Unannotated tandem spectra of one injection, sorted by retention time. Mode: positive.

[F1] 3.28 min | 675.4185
64.977 96,
86.096 204,
379.229 65,
617.498 159,
658.402 113,
675.424 999

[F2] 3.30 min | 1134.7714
431.256 9,
674.473 9,
1134.781 999

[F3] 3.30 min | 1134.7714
578.303 5,
988.707 5,
1134.781 999

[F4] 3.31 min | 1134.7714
205.088 9,
536.315 6,
614.339 7,
657.386 6,
812.606 10,
820.456 6,
830.595 7,
942.692 7,
987.712 9,
1134.780 999

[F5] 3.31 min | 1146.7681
434.269 29,
803.511 39,
853.481 22,
1107.108 11,
1146.770 999

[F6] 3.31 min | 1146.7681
117.089 23,
661.390 128,
886.603 19,
973.805 15,
1095.519 24,
1146.771 999

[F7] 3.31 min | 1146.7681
328.395 32,
340.117 22,
462.424 46,
517.305 80,
659.363 48,
808.610 36,
886.603 20,
967.718 24,
1000.344 49,
1146.770 999

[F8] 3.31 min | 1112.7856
314.186 17,
574.361 12,
629.365 13,
643.372 53,
661.391 160,
662.394 41,
947.710 13,
1094.781 11,
1095.774 17,
1112.795 999

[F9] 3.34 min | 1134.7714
467.285 7,
661.385 26,
683.384 8,
696.395 8,
888.633 9,
897.667 8,
1020.181 12,
1122.847 7,
1133.159 5,
1134.781 999

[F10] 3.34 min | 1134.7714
365.218 13,
511.278 10,
626.339 17,
643.375 30,
657.386 8,
812.584 11,
816.567 27,
941.709 9,
987.697 11,
1134.780 999

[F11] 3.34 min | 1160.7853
1158.713 7,
1160.795 999

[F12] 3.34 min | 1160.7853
555.768 6,
795.592 6,
1116.769 10,
1143.673 5,
1158.899 8,
1160.796 999

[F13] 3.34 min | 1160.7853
467.297 11,
691.391 7,
697.375 9,
838.615 9,
882.635 6,
1013.731 7,
1081.557 9,
1116.733 11,
1143.780 9,
1160.795 999

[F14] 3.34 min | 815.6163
245.190 7,
525.438 11,
635.441 31,
653.358 16,
674.536 28,
733.713 9,
798.805 8,
803.355 9,
813.157 6,
815.620 999

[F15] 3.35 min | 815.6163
72.080 96,
199.142 68,
245.186 81,
344.247 56,
557.467 101,
605.533 18,
674.549 124,
759.601 38,
774.650 61,
815.621 999

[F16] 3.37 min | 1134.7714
443.447 13,
612.925 15,
683.402 13,
891.065 14,
988.688 20,
1113.882 6,
1129.611 18,
1130.193 21,
1134.776 999

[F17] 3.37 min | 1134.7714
203.126 19,
516.284 17,
592.375 29,
647.380 11,
969.698 13,
1121.236 11,
1127.288 13,
1128.928 18,
1130.948 15,
1134.774 999

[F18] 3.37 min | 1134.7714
71.084 25,
87.041 53,
493.326 26,
548.297 49,
562.317 28,
604.361 50,
643.395 24,
661.399 24,
1120.252 23,
1134.773 999

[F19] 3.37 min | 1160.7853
832.616 30,
838.463 19,
839.616 47,
981.722 11,
1013.724 20,
1131.208 8,
1156.581 9,
1156.640 8,
1157.286 10,
1160.788 999

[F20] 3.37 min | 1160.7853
326.372 47,
352.251 71,
654.525 16,
809.164 35,
838.435 18,
897.468 43,
967.711 31,
983.724 16,
1095.624 43,
1160.792 999

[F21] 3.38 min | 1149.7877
379.270 8,
544.302 17,
657.403 17,
675.399 15,
787.607 16,
938.684 8,
956.709 8,
1105.745 9,
1131.786 13,
1149.798 999

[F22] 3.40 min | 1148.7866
417.276 7,
426.993 10,
473.267 5,
520.654 8,
628.594 5,
843.645 19,
870.622 5,
1142.441 6,
1142.503 9,
1148.791 999

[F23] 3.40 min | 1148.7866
174.004 12,
332.189 7,
483.250 9,
855.631 12,
937.718 7,
1108.784 6,
1141.882 6,
1142.336 9,
1142.390 7,
1148.795 999

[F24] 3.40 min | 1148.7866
322.177 11,
447.271 13,
631.369 11,
657.398 22,
791.596 18,
892.689 11,
957.680 17,
1001.706 23,
1003.742 17,
1148.792 999

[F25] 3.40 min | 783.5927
330.233 11,
551.496 12,
557.460 15,
571.428 24,
571.454 16,
627.207 7,
674.536 18,
674.571 10,
781.775 8,
783.600 999

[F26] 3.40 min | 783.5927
72.078 68,
140.066 23,
330.226 28,
415.179 17,
458.396 18,
557.466 53,
574.496 27,
624.500 14,
674.562 14,
783.597 999

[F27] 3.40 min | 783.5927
57.035 34,
72.080 201,
121.104 54,
154.082 55,
472.379 49,
571.446 101,
624.502 55,
670.511 187,
671.517 103,
783.596 999

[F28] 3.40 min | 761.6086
72.079 134,
231.164 153,
404.393 89,
531.445 337,
532.452 66,
648.521 82,
649.556 98,
662.556 54,
759.753 49,
761.611 999

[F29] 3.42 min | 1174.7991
802.855 11,
815.386 19,
822.927 9,
1024.061 7,
1046.870 11,
1146.804 18,
1168.088 9,
1168.891 9,
1170.961 7,
1174.808 999

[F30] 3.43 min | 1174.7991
377.878 7,
579.760 32,
724.349 6,
952.558 8,
1027.728 6,
1059.324 11,
1064.350 6,
1167.284 11,
1169.506 8,
1174.809 999

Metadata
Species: Antarctic bacteria
Acquired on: Agilent QTOF
Study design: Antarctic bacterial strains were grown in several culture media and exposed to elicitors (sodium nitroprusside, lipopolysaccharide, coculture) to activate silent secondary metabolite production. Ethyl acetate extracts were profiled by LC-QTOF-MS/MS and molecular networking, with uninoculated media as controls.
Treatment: untreated control
Medium: ISP4
Project: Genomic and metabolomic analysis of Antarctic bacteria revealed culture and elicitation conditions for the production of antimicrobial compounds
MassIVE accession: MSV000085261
